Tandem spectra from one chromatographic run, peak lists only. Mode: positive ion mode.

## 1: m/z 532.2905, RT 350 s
**intense (above 50% of base peak)** 104.1067
**moderate (15-50%)** 110.0702, 161.1359, 203.0957, 211.2043, 241.1989, 249.1748, 259.0823, 259.2201, 373.0381, 389.1918, 418.6816, 469.5167, 475.7991

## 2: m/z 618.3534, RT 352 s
**intense (above 50% of base peak)** 433.3286
**moderate (15-50%)** 173.0201, 317.2429, 360.3007, 375.2892, 377.3060, 418.2043, 434.3394, 446.3354, 458.8734, 484.8307, 535.2904, 537.2210
**faint (below 15%)** 221.1460

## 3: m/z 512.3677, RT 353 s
**intense (above 50% of base peak)** 104.1091, 129.0664, 135.1198, 147.1195
**moderate (15-50%)** 121.0617, 132.1023, 133.0947, 136.1218, 159.1192, 161.1350, 178.1093, 185.0378, 259.2055, 291.1334

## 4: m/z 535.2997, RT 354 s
**intense (above 50% of base peak)** 104.1059
**moderate (15-50%)** 132.1015, 184.0734, 235.1301, 312.8491, 359.2302, 366.8672, 402.9422, 408.0157, 451.3000, 518.3138, 533.2699
**faint (below 15%)** 107.0859, 371.2908

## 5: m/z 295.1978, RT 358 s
**intense (above 50% of base peak)** 137.0583
**moderate (15-50%)** 111.0409, 115.9627, 117.9960, 119.9540, 128.0622, 136.9301, 149.1022, 157.0000, 164.0828, 166.0980, 203.1492, 238.0854
**faint (below 15%)** 135.0836

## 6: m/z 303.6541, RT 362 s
**intense (above 50% of base peak)** 125.0003, 184.0729, 240.1012
**moderate (15-50%)** 104.1046, 112.9908, 136.9285, 162.9480, 198.9706, 237.0819
**faint (below 15%)** 117.0706, 166.0635, 181.0253, 185.0816, 241.1045

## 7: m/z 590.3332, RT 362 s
**intense (above 50% of base peak)** 146.9816, 531.2482
**moderate (15-50%)** 385.2742, 405.3000, 407.2556, 532.2497
**faint (below 15%)** 104.1069, 173.0249, 240.1004, 386.2777, 406.3019, 408.2592, 418.2916, 533.2487

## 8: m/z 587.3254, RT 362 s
**intense (above 50% of base peak)** 531.2479
**moderate (15-50%)** 405.2972, 407.2703
**faint (below 15%)** 146.9813, 181.1255, 234.0741, 240.1015, 260.0535, 331.2588, 373.2036, 385.2776, 395.1747, 503.2621, 532.2455

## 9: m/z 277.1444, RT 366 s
**intense (above 50% of base peak)** 131.0031, 156.0354
**moderate (15-50%)** 99.9855, 109.0219, 117.0187, 119.0191, 139.0563, 147.0301, 149.0130, 161.0254, 184.0721, 195.9359, 219.0147, 233.0305

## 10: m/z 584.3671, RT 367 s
**intense (above 50% of base peak)** 525.2836, 526.2817
**moderate (15-50%)** 104.1042, 169.1279, 170.1077, 184.0716, 201.1658, 265.1879, 283.0710, 307.2284, 367.1868, 433.0757, 454.9985, 497.2559

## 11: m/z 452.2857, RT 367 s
**intense (above 50% of base peak)** 311.2574
**moderate (15-50%)** 280.2624
**faint (below 15%)** 95.0815, 97.0967, 107.0880, 116.1141, 123.0400, 124.0194, 237.2224, 255.2236, 296.0508, 312.2632, 336.1990, 370.1413

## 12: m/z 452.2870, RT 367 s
**intense (above 50% of base peak)** 311.2581
**moderate (15-50%)** 312.2679
**faint (below 15%)** 110.1036, 123.0451, 125.0578, 129.0582, 135.0838, 140.1428, 167.0691, 169.0480, 181.0827, 253.0760, 253.1172, 280.2871

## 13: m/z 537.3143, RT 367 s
**intense (above 50% of base peak)** 156.1362, 162.0602, 165.0482, 237.1178, 295.1889, 295.2197, 310.3483, 333.2103, 342.8552, 397.3615, 399.0533, 410.2141, 465.1929, 481.2366

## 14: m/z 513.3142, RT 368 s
**intense (above 50% of base peak)** 97.0635, 105.0691, 169.0842, 209.1443, 213.1122, 237.0981, 261.2148, 267.1193, 275.0660, 369.1989, 375.8919, 434.8217, 441.2987, 493.3042

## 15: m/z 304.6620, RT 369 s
**intense (above 50% of base peak)** 184.0737
**moderate (15-50%)** 104.1060, 112.9898, 125.0013, 162.9446, 180.9568, 240.0997
**faint (below 15%)** 131.0071, 147.1165, 159.1180, 166.0629, 181.0242, 192.9572, 224.1054

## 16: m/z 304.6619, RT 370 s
**intense (above 50% of base peak)** 184.0714, 240.0991
**moderate (15-50%)** 125.0002, 134.1048, 147.1139, 162.9509, 166.9892, 192.9758, 193.1187, 200.1088, 241.0922, 246.9210, 255.0712, 277.1359

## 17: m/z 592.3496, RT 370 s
**intense (above 50% of base peak)** 146.9816, 533.2649
**moderate (15-50%)** 104.1053, 176.9950, 179.1488, 240.1013, 351.2523, 378.1909, 387.2958, 388.2939, 409.2670, 507.2584, 534.2697, 535.2795

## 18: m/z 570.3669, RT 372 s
**intense (above 50% of base peak)** 184.0732
**moderate (15-50%)** 104.1062, 146.9823
**faint (below 15%)** 119.0833, 125.0018, 185.0770, 207.9993, 258.1077, 363.2860, 387.2856, 388.2870, 510.2699, 552.3444, 570.3604

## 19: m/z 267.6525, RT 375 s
**intense (above 50% of base peak)** 104.1072, 184.0722
**moderate (15-50%)** 98.9810, 107.0837, 112.9898, 135.0464, 136.9216, 139.0326, 152.9787, 162.9476, 185.0738, 192.9584, 228.9833, 244.0253

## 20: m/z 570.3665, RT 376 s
**intense (above 50% of base peak)** 184.0745
**moderate (15-50%)** 104.1076, 185.0727
**faint (below 15%)** 98.9878, 107.9731, 111.0806, 169.0784, 171.1029, 289.1194, 317.8882, 385.2001, 392.8109, 471.4706, 509.2607

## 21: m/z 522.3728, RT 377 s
**intense (above 50% of base peak)** 184.0727, 236.1490
**faint (below 15%)** 124.9954, 144.1057, 166.0592, 179.1430, 185.0760, 237.1529, 306.9036, 340.2942, 392.2434, 460.2420, 504.3692, 522.3741

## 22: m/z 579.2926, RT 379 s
**intense (above 50% of base peak)** 353.2680
**moderate (15-50%)** 248.9987, 341.0483, 354.2687
**faint (below 15%)** 104.1021, 105.0689, 115.0382, 134.0701, 149.0212, 230.9953, 291.9218, 323.0439, 335.2452, 355.2722

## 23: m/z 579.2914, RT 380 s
**intense (above 50% of base peak)** 353.3350
**moderate (15-50%)** 231.0371, 249.0533, 341.1133, 354.3391
**faint (below 15%)** 104.1277, 276.9903, 313.3364, 315.3398, 337.7231, 355.3259, 384.2561, 421.3346, 476.3331

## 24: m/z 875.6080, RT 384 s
**intense (above 50% of base peak)** 438.2945, 439.3013
**moderate (15-50%)** 389.3063, 440.2935, 598.7486
**faint (below 15%)** 104.1041, 184.0725, 198.0530, 206.1128, 356.9253, 420.2831, 435.1362, 438.3395, 594.3555

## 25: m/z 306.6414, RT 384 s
**intense (above 50% of base peak)** 136.9308, 184.0715, 192.9575, 210.9683, 240.0984
**moderate (15-50%)** 104.1055, 107.0844, 125.0008, 135.1134, 154.9418, 172.9543, 181.0311, 185.0763, 213.9789

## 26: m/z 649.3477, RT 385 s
**intense (above 50% of base peak)** 389.3024
**moderate (15-50%)** 135.0903, 185.1647, 199.0370, 246.1485, 272.0203, 333.2054, 350.2709, 371.2861, 386.9127, 390.3030, 438.1671, 549.2618
**faint (below 15%)** 107.9669

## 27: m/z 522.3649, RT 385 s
**intense (above 50% of base peak)** 184.0715
**moderate (15-50%)** 104.1061, 106.0625, 158.9683, 210.9751, 236.1531, 332.0729, 371.2248, 391.7820, 433.1966, 451.2065, 473.5210, 505.3279, 507.2178

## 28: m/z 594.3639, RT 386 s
**intense (above 50% of base peak)** 207.9986
**moderate (15-50%)** 120.9646, 146.9797, 184.0734, 199.1499, 389.2995, 390.3187, 411.2845, 535.2822, 536.2800
**faint (below 15%)** 110.0179, 265.9762, 331.2171, 514.7940

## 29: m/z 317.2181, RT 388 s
**intense (above 50% of base peak)** 119.0851, 128.0619
**moderate (15-50%)** 93.0720, 95.0830, 105.0696, 107.0507, 115.0537, 117.0695, 131.0891, 133.1006, 141.0701, 143.0853, 157.0993, 161.0904

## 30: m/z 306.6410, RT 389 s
**intense (above 50% of base peak)** 136.9297, 228.9790
**moderate (15-50%)** 107.0857, 117.0680, 154.9390, 157.1095, 172.9522, 192.9595, 200.0462, 209.0544, 210.9671, 224.0795, 239.0748, 275.1409

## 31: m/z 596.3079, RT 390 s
**intense (above 50% of base peak)** 509.2622
**moderate (15-50%)** 207.9984, 389.3037, 390.3078, 491.2492, 510.2661, 535.2747, 578.2849
**faint (below 15%)** 104.1041, 195.0026, 339.1920, 411.2777, 492.2580, 536.2786

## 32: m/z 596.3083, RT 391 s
**intense (above 50% of base peak)** 509.2615
**moderate (15-50%)** 207.9977, 389.3051, 491.2512, 510.2703, 535.2803, 596.3020
**faint (below 15%)** 104.1140, 133.0967, 181.0764, 371.2052, 404.8448, 429.2781, 511.2698

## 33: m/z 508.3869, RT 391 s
**intense (above 50% of base peak)** 104.1068
**moderate (15-50%)** 105.1025, 181.0229, 184.0751, 209.0714, 257.0414, 335.2134, 343.0747, 359.2102, 373.2210, 447.2785, 473.1439, 480.3049, 508.3819

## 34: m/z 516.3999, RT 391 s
**intense (above 50% of base peak)** 104.1058
**moderate (15-50%)** 122.0611, 132.1030, 140.0679, 141.0672, 263.1685, 298.9607, 306.0077, 352.9052, 355.2082, 361.2045, 392.8499, 457.3050, 513.3391

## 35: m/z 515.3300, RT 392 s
**intense (above 50% of base peak)** 104.1067, 215.0916
**moderate (15-50%)** 107.9665, 132.1070, 140.0678, 184.0942, 185.0489, 259.0778, 277.2317, 303.1605, 323.6594, 331.1494, 381.1920, 500.2718

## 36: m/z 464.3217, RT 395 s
**intense (above 50% of base peak)** 292.3003, 310.3108
**moderate (15-50%)** 293.3038, 390.2784
**faint (below 15%)** 96.0819, 112.1114, 151.1388, 155.0121, 185.0845, 267.0913, 311.3142, 391.2788, 391.3156, 446.3033

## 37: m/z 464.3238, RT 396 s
**intense (above 50% of base peak)** 292.3000, 310.3097
**moderate (15-50%)** 293.3049
**faint (below 15%)** 110.0944, 124.9990, 155.0100, 294.3066, 311.3133, 349.0406, 390.2753, 391.2764, 392.2853, 446.3025, 447.3026

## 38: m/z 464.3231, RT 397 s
**intense (above 50% of base peak)** 292.2998, 310.3087
**moderate (15-50%)** 293.3023, 390.2751
**faint (below 15%)** 96.0835, 110.0954, 111.0431, 137.1292, 179.0714, 203.0813, 294.3090, 313.0533, 367.1112, 446.3089

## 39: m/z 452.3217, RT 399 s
**intense (above 50% of base peak)** 280.2995
**moderate (15-50%)** 119.0859, 197.0181, 278.8842, 279.1834, 298.3063, 333.2023, 337.1482, 340.0632, 341.1761, 363.1749, 434.2953
**faint (below 15%)** 95.0872, 367.2520

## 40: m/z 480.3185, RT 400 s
**intense (above 50% of base peak)** 339.2892
**moderate (15-50%)** 104.1070, 137.0567, 151.1503, 152.0717, 158.9636, 177.0157, 181.0848, 184.0776, 265.2521, 308.2922, 340.2925, 361.2694, 415.1289

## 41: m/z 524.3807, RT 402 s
**intense (above 50% of base peak)** 184.0737
**moderate (15-50%)** 341.3137
**faint (below 15%)** 105.0301, 119.0836, 125.0026, 181.0771, 185.0722, 203.1576, 291.2486, 296.2216, 308.9781, 378.2637, 445.8705, 521.3521

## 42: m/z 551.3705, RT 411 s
**intense (above 50% of base peak)** 184.0749
**faint (below 15%)** 121.0971, 185.0718, 203.0704, 264.1848, 289.1004, 303.1925, 341.3070, 342.3085, 343.3089, 357.3175, 461.2658, 462.2739, 549.3688

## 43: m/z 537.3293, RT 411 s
**intense (above 50% of base peak)** 365.3065
**moderate (15-50%)** 109.1024, 141.0515, 366.3057
**faint (below 15%)** 111.1168, 119.0819, 137.1318, 139.1152, 149.1332, 175.1485, 204.8411, 223.0242, 249.2128, 518.3683

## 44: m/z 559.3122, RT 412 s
**intense (above 50% of base peak)** 195.0033, 365.3078
**moderate (15-50%)** 97.1007, 110.0033, 120.0871, 123.0826, 161.0937, 207.0971, 230.8967, 276.0370, 296.2119, 443.8187, 519.2639, 557.3808

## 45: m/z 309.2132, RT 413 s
**intense (above 50% of base peak)** 137.0599
**moderate (15-50%)** 98.9845, 109.0645, 118.0003, 135.0836, 137.0033, 138.0571, 138.0980, 147.0896, 150.0966, 201.9540
**faint (below 15%)** 111.0415, 135.1357, 221.1847

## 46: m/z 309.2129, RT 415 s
**intense (above 50% of base peak)** 137.0582
**moderate (15-50%)** 111.0417, 121.1029, 125.0563, 138.0564, 145.0973, 149.0968, 149.1260, 154.9390, 194.9029, 213.1629, 234.9962, 247.1169, 274.1641

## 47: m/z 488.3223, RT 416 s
**intense (above 50% of base peak)** 176.9927, 445.2678
**moderate (15-50%)** 446.2720
**faint (below 15%)** 120.9667, 145.9977, 192.9568, 195.0037, 294.3145, 346.9540, 365.3032, 366.3044, 427.2578, 447.2754, 461.2325

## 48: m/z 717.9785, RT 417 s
**intense (above 50% of base peak)** 466.3264
**moderate (15-50%)** 467.3286, 488.3120
**faint (below 15%)** 309.0005, 363.0459, 363.2242, 364.2238, 373.2295, 385.1654, 385.2005, 468.3736, 489.3081, 644.2822, 715.4620

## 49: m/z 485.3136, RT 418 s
**intense (above 50% of base peak)** 445.2701
**faint (below 15%)** 120.9658, 145.9972, 176.9911, 210.9676, 294.3165, 365.3033, 427.2582, 461.2359, 466.3297, 479.2407, 483.2379, 483.3058, 483.3603

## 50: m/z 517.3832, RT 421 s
**intense (above 50% of base peak)** 104.1082, 176.0614, 187.0193, 229.1670, 265.1133, 279.9589, 324.8779, 352.2186, 357.1247, 371.8738, 392.3306, 403.3058, 412.1828, 459.3362

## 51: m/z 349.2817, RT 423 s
**intense (above 50% of base peak)** 179.1434
**moderate (15-50%)** 123.0788
**faint (below 15%)** 95.0843, 109.0644, 111.0766, 117.0694, 120.0805, 131.0842, 133.1010, 135.0781, 179.1774, 180.1476, 233.1875, 293.2114

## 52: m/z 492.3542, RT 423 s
**intense (above 50% of base peak)** 320.3299, 338.3429
**moderate (15-50%)** 109.0971, 181.1878, 221.1581, 293.2086, 294.3308, 321.3298, 339.3461, 405.2357, 417.2122, 455.3296, 472.1935, 474.3235

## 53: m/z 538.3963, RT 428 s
**intense (above 50% of base peak)** 184.0746
**moderate (15-50%)** 104.1046, 387.2962, 538.3897
**faint (below 15%)** 128.0596, 207.1680, 258.1115, 276.9958, 281.0714, 316.2083, 334.8347, 339.9120, 390.8960, 521.3849

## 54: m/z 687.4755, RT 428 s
**intense (above 50% of base peak)** 355.2231
**moderate (15-50%)** 175.0958, 177.1214, 263.1461, 277.1515, 347.8836, 353.1446, 353.2082, 356.2254, 357.2234, 360.8568, 371.1823, 435.3096, 556.0360

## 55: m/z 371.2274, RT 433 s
**intense (above 50% of base peak)** 245.1155
**moderate (15-50%)** 108.0787, 141.0755, 145.1001, 149.0972, 154.9964, 156.1756, 165.0682, 246.1165, 257.1122, 315.1587, 324.3292, 324.3685, 369.2454

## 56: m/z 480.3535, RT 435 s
**intense (above 50% of base peak)** 308.3309
**moderate (15-50%)** 309.3377, 326.3418, 406.3034
**faint (below 15%)** 229.0585, 282.9135, 310.3484, 325.1756, 327.3420, 349.1736, 419.2063, 462.0638, 462.3358, 463.3438

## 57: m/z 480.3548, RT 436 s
**intense (above 50% of base peak)** 308.3324
**moderate (15-50%)** 176.0776, 356.0168, 478.3695
**faint (below 15%)** 98.9847, 111.0768, 149.0588, 184.0703, 246.0308, 251.1107, 262.9213, 265.1170, 350.9692, 425.2801

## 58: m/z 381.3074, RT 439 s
**intense (above 50% of base peak)** 179.1420, 293.2076, 303.2668
**moderate (15-50%)** 109.0665, 109.1034, 119.0825, 123.0796, 135.1146, 153.1300, 164.1158, 293.2774, 331.2623, 332.2648, 349.2695

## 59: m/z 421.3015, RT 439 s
**intense (above 50% of base peak)** 403.2807, 404.2795
**moderate (15-50%)** 153.0107, 204.1145
**faint (below 15%)** 109.0969, 133.0372, 144.1093, 149.0274, 221.1134, 223.1303, 355.2162, 381.0516, 386.2732, 419.2180

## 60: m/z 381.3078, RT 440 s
**intense (above 50% of base peak)** 95.0841, 123.0791, 179.1446, 293.2142, 293.2814, 303.2672, 349.2740
**moderate (15-50%)** 109.0989, 123.1181, 133.0980, 180.1479, 191.1446, 331.2622, 363.2944

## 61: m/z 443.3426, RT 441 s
**intense (above 50% of base peak)** 135.1136, 153.0576, 156.0812, 229.1067, 253.0692, 303.1535, 318.8403, 329.1141, 356.2225, 401.2499, 402.2512, 423.2090, 425.2668, 441.1849

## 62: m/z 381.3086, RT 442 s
**intense (above 50% of base peak)** 123.0803, 179.1448
**moderate (15-50%)** 120.0917, 121.0993, 149.1044, 151.1102, 153.1263, 163.1155, 187.1586, 191.1795, 303.2665, 304.2711, 331.2636, 349.2756

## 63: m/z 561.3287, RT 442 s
**intense (above 50% of base peak)** 195.0034
**moderate (15-50%)** 149.1366, 294.3027, 367.3168, 368.3297
**faint (below 15%)** 97.0988, 109.1056, 111.1104, 184.0744, 231.1209, 362.8801, 455.1988, 559.3962, 561.3237

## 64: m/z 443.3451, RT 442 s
**intense (above 50% of base peak)** 109.1015
**moderate (15-50%)** 125.0935, 135.0793, 151.1508, 167.0640, 225.9671, 243.0587, 269.1210, 275.1981, 305.1951, 330.1007, 337.2075, 344.8333, 354.7862

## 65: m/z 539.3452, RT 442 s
**intense (above 50% of base peak)** 367.3211
**moderate (15-50%)** 109.0994, 181.1631, 321.2300, 368.3256
**faint (below 15%)** 97.1008, 249.0462, 331.2008, 337.8474, 339.1399, 349.1926, 418.8529, 536.4111, 537.4302

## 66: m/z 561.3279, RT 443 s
**intense (above 50% of base peak)** 195.0047
**moderate (15-50%)** 255.0454, 367.3203
**faint (below 15%)** 109.1012, 205.0798, 233.0698, 263.1143, 277.1852, 319.8824, 321.2400, 347.2128, 389.2735, 428.8819, 433.1582

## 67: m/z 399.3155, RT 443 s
**intense (above 50% of base peak)** 163.1155, 163.1511, 167.1099, 179.1459, 195.0954, 197.1382, 269.1367, 285.1136, 287.1166, 301.0953, 314.8444, 317.9632, 349.2666, 397.2456

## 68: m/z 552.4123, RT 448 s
**intense (above 50% of base peak)** 104.1046, 184.0735
**moderate (15-50%)** 153.0554, 158.9664, 166.0593, 253.0506, 280.8857, 357.2406, 385.2364, 493.0520, 534.3837
**faint (below 15%)** 181.0236, 423.8158, 445.1867

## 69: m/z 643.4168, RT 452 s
**intense (above 50% of base peak)** 341.1765
**moderate (15-50%)** 342.1877
**faint (below 15%)** 164.1137, 217.1134, 219.0561, 293.2089, 311.2744, 339.2129, 343.1600, 343.1844, 359.1900, 378.2646, 569.8068, 584.4315

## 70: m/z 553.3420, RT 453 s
**intense (above 50% of base peak)** 157.1006, 161.0614, 173.1343, 195.1158, 196.1244, 197.1310, 211.1487, 212.1513, 223.1486, 233.1203, 237.1618, 249.1682, 251.1263, 369.3325

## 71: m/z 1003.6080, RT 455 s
**intense (above 50% of base peak)** 245.1149, 373.2345
**moderate (15-50%)** 121.0288, 161.0935, 164.0828, 215.1398, 217.1160, 279.1069, 303.1569, 355.2276, 356.2375, 374.2392, 375.2415, 375.2757

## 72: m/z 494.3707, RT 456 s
**intense (above 50% of base peak)** 322.3456
**moderate (15-50%)** 155.0115, 323.3491
**faint (below 15%)** 142.0290, 208.2154, 311.0599, 321.2365, 324.3473, 340.3581, 341.3563, 420.3323, 427.1570, 478.5241, 489.2628

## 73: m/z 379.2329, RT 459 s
**intense (above 50% of base peak)** 179.1434
**moderate (15-50%)** 109.0594, 115.0739, 122.0731, 123.0800, 137.0641, 180.1432, 193.1630, 226.9576, 293.2182, 312.9223, 330.9315, 377.1494, 379.2339

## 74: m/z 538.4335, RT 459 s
**intense (above 50% of base peak)** 104.1068
**moderate (15-50%)** 184.0712, 230.1165, 355.2245, 468.6659
**faint (below 15%)** 125.0035, 167.0762, 255.1245, 292.1627, 298.1460, 308.1563, 348.1845, 381.1058, 382.8289

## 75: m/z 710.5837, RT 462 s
**intense (above 50% of base peak)** 355.2257
**moderate (15-50%)** 378.3385, 379.2276, 379.3340
**faint (below 15%)** 157.1198, 322.1719, 353.2093, 353.2616, 356.2228, 357.2212, 380.2409, 485.3267, 532.8210, 538.3156

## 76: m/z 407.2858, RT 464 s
**intense (above 50% of base peak)** 295.1479
**moderate (15-50%)** 128.0558, 147.1117, 149.0232, 169.0478, 169.9030, 213.0887, 224.9094, 244.9302, 281.1711, 296.1543, 300.0989, 323.2200, 361.1686

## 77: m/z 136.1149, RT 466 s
**intense (above 50% of base peak)** 121.0886
**moderate (15-50%)** 106.0640, 115.0509, 120.0799, 122.0904, 134.0955, 136.1137
**faint (below 15%)** 91.0594, 103.0612, 104.0515, 107.0655, 109.0868, 117.0555, 118.0666

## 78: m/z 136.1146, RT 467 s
**intense (above 50% of base peak)** 120.0774, 121.0869, 122.0882
**moderate (15-50%)** 91.0537, 106.0615, 116.9302, 117.0529, 118.0625, 119.0704, 122.1170, 123.0940, 134.0957
**faint (below 15%)** 121.9081, 134.1758

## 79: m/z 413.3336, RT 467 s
**intense (above 50% of base peak)** 123.1131, 127.1110, 150.1291, 158.0062, 173.9311, 179.1428, 194.9560, 221.9188, 241.9141, 279.1163, 297.2085, 301.1015, 346.8636, 376.3148

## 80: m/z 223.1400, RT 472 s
**intense (above 50% of base peak)** 130.9995
**moderate (15-50%)** 98.9750, 105.0683, 107.0836, 112.9870, 113.9941, 119.0852, 131.0828, 133.1014, 144.9802, 149.0096, 152.0447, 157.0147, 176.9825

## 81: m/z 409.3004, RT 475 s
**intense (above 50% of base peak)** 281.1714, 282.1764, 407.2797
**moderate (15-50%)** 117.0661, 128.1163, 129.0678, 159.1042, 187.1173, 203.1824, 205.1255, 219.0853, 273.1084, 295.1567, 309.1638

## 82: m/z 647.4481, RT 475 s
**intense (above 50% of base peak)** 343.1958
**moderate (15-50%)** 344.1974, 361.2034
**faint (below 15%)** 148.9807, 227.1109, 327.2011, 345.1423, 349.1886, 361.2775, 362.2054, 391.2434, 479.1555, 481.2357, 510.8231

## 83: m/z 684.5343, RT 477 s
**intense (above 50% of base peak)** 195.1733, 196.1755, 356.2869, 430.2928, 634.3795
**moderate (15-50%)** 119.0837, 135.1229, 177.1616, 203.1011, 235.0948, 247.1648, 325.2734, 355.2017, 361.2737

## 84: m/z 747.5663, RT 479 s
**intense (above 50% of base peak)** 385.2709
**moderate (15-50%)** 386.2755, 387.2728
**faint (below 15%)** 136.1150, 244.9237, 259.0405, 345.1656, 369.2079, 371.1761, 399.2240, 501.4260, 525.9164, 601.0112, 640.4498

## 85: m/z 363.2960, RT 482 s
**intense (above 50% of base peak)** 179.1436
**moderate (15-50%)** 123.0791, 180.1469
**faint (below 15%)** 95.0838, 107.0852, 109.0638, 109.1015, 133.0980, 137.0963, 147.1132, 159.1141, 193.1593, 321.2968, 331.2658

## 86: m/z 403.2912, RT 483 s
**intense (above 50% of base peak)** 385.2710, 386.2723
**moderate (15-50%)** 273.1458, 363.2872, 364.2961
**faint (below 15%)** 98.9926, 123.0831, 179.1434, 213.0914, 243.1765, 254.0361, 301.1372, 309.2413, 328.2734

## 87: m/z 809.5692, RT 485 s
**intense (above 50% of base peak)** 403.2828, 429.2605
**moderate (15-50%)** 184.0707, 385.2823, 404.2823, 427.2444, 430.2617, 431.2632
**faint (below 15%)** 390.8515, 431.3225, 445.4736, 642.2511, 673.1478, 807.6237

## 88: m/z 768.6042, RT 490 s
**intense (above 50% of base peak)** 184.0744
**moderate (15-50%)** 185.0797, 226.9571, 363.9312, 383.2518, 384.2554, 385.2600, 405.3356, 407.2648, 637.8043, 766.5839
**faint (below 15%)** 99.0818, 125.0023, 389.3257

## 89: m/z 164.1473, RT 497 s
**intense (above 50% of base peak)** 134.0994, 135.1021
**moderate (15-50%)** 148.1075, 149.1231
**faint (below 15%)** 91.0555, 104.0048, 107.0901, 108.1493, 119.0730, 120.0776, 121.0859, 136.1032, 148.1287, 157.0925

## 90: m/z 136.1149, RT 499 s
**intense (above 50% of base peak)** 121.0888
**moderate (15-50%)** 106.0642, 120.0813, 134.0974, 136.1111
**faint (below 15%)** 94.0664, 105.0487, 119.0752, 120.9459, 121.9460, 122.0995, 124.0760, 125.8782, 132.0821

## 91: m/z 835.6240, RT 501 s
**intense (above 50% of base peak)** 429.2949
**faint (below 15%)** 158.9536, 226.9483, 288.9236, 315.1976, 327.1812, 410.8584, 411.2860, 427.2414, 429.3535, 430.3022, 431.3004, 449.3311, 774.4980

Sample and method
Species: Acropora yongei
MS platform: maXis
Method: C18 UPLC, positive ESI, maXis Q-TOF
Extract: 70% methanol
Material: coral tissue extract
Title: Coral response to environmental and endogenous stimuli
